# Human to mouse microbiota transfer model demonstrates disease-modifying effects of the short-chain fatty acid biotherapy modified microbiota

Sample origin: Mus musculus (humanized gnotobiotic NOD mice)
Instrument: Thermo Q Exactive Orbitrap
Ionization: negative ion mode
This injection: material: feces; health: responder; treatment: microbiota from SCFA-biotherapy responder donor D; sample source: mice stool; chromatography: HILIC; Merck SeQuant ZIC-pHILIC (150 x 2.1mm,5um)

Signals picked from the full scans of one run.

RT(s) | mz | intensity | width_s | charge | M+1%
186 | 493.335 | 7.4e6 | 17 | 1 | 32
187 | 491.319 | 5.4e6 | 16 | - | -
188 | 552.463 | 3.7e6 | 16 | 1 | 32
189 | 465.304 | 2.7e7 | 17 | 1 | 31
189 | 479.319 | 4.4e6 | 16 | 1 | 41
190 | 507.314 | 7.6e6 | 16 | - | -
190 | 477.304 | 7.6e6 | 17 | 1 | 37
190 | 639.495 | 4.9e6 | 16 | 1 | 38
190 | 475.288 | 3.9e6 | 18 | - | -
191 | 482.302 | 5.4e6 | 32 | - | -
191 | 593.477 | 3.2e6 | 14 | 1 | 35
191 | 567.460 | 3.2e6 | 16 | 1 | 42
194 | 481.298 | 1.9e7 | 18 | - | -
194 | 509.329 | 4.8e6 | 15 | - | -
194 | 337.311 | 3.5e6 | 18 | 1 | 21
195 | 483.314 | 2.1e7 | 19 | 1 | 29
195 | 495.309 | 1.2e7 | 25 | 1 | 31
195 | 311.296 | 5.6e6 | 25 | - | -
195 | 511.304 | 4.5e6 | 14 | - | -
195 | 492.281 | 3.2e6 | 9 | - | -
196 | 279.174 | 3.7e6 | 9 | - | -
197 | 309.280 | 1.9e7 | 48 | - | -
197 | 281.197 | 3.2e6 | 15 | - | -
198 | 510.291 | 3.4e6 | 8 | - | -
200 | 327.233 | 1.2e8 | 36 | 1 | 25
200 | 493.293 | 2.6e7 | 36 | 1 | 29
200 | 491.277 | 8.1e6 | 15 | - | -
201 | 329.249 | 9.4e7 | 36 | 1 | 26
201 | 305.249 | 5.0e7 | 39 | 1 | 27
201 | 310.283 | 5.2e6 | 34 | - | -
201 | 507.273 | 4.4e6 | 40 | - | -
202 | 281.249 | 9.2e8 | 52 | - | -
202 | 283.265 | 1.0e8 | 47 | 1 | 21
202 | 303.233 | 6.4e7 | 36 | - | -
202 | 279.207 | 1.3e7 | 27 | - | -
202 | 365.269 | 1.1e7 | 24 | 1 | 41
202 | 331.265 | 1.0e7 | 24 | - | -
202 | 279.274 | 5.2e6 | 6 | - | -
202 | 483.273 | 4.5e6 | 9 | - | -
203 | 269.249 | 2.1e7 | 52 | - | -
203 | 509.288 | 1.4e7 | 32 | - | -
203 | 302.221 | 8.7e6 | 21 | - | -
204 | 561.488 | 1.2e7 | 24 | 1 | 45
204 | 281.281 | 8.0e6 | 11 | - | -
204 | 279.283 | 7.9e6 | 6 | - | -
204 | 309.222 | 4.7e6 | 13 | - | -
204 | 327.252 | 4.2e6 | 10 | - | -
205 | 304.236 | 1.7e7 | 24 | - | -
205 | 343.228 | 5.1e6 | 10 | - | -
205 | 265.148 | 3.8e6 | 17 | - | -
205 | 293.248 | 3.3e6 | 38 | - | -
205 | 301.217 | 3.3e7 | 29 | - | -
205 | 535.472 | 8.7e6 | 23 | 1 | 35
205 | 563.502 | 8.0e6 | 15 | - | -
205 | 279.191 | 7.9e6 | 14 | - | -
205 | 499.157 | 6.1e6 | 24 | - | -
205 | 285.270 | 4.6e6 | 15 | - | -
205 | 321.279 | 4.5e6 | 23 | - | -
206 | 467.277 | 1.1e7 | 19 | - | -
206 | 469.256 | 5.3e6 | 34 | - | -
206 | 635.523 | 5.2e6 | 22 | - | -
206 | 523.472 | 5.0e6 | 21 | - | -
206 | 211.134 | 3.3e6 | 5 | - | -
207 | 279.233 | 1.9e9 | 43 | 1 | 19
207 | 255.233 | 6.8e8 | 43 | 1 | 18
207 | 277.217 | 2.0e8 | 39 | - | -
207 | 282.252 | 1.9e8 | 53 | - | -
207 | 378.174 | 2.6e7 | 24 | 1 | 27
207 | 267.233 | 2.5e7 | 42 | - | -
207 | 243.223 | 1.4e7 | 33 | - | -
207 | 351.254 | 9.6e6 | 23 | - | -
207 | 239.202 | 5.9e6 | 26 | - | -
207 | 251.202 | 3.8e6 | 23 | - | -
207 | 332.268 | 3.4e6 | 17 | - | -
208 | 485.178 | 1.0e7 | 26 | - | -
208 | 497.457 | 5.8e6 | 20 | - | -
208 | 270.252 | 5.0e6 | 30 | - | -
208 | 275.201 | 4.0e6 | 20 | - | -
209 | 253.217 | 7.2e7 | 33 | 1 | 21
209 | 299.259 | 6.0e7 | 34 | 1 | 22
209 | 559.473 | 1.4e7 | 19 | 1 | 44
209 | 521.456 | 9.1e6 | 15 | 1 | 37
209 | 537.488 | 5.6e6 | 25 | - | -
209 | 285.243 | 5.2e6 | 32 | - | -
209 | 171.103 | 5.1e6 | 26 | - | -
209 | 353.269 | 4.9e6 | 69 | - | -
209 | 551.304 | 4.8e6 | 25 | - | -
209 | 465.264 | 3.7e6 | 32 | - | -
210 | 241.217 | 8.4e8 | 34 | 1 | 17
210 | 278.221 | 4.2e7 | 33 | - | -
210 | 279.265 | 1.5e7 | 32 | - | -
210 | 307.265 | 1.0e7 | 38 | - | -
210 | 483.274 | 7.0e6 | 12 | - | -
210 | 337.238 | 6.5e6 | 14 | - | -
210 | 296.232 | 6.2e6 | 21 | - | -
210 | 439.246 | 5.3e6 | 24 | - | -
210 | 595.494 | 3.5e6 | 15 | - | -
211 | 227.201 | 1.4e8 | 27 | 1 | 16
211 | 378.138 | 1.7e7 | 17 | - | -
211 | 453.262 | 7.0e6 | 30 | - | -
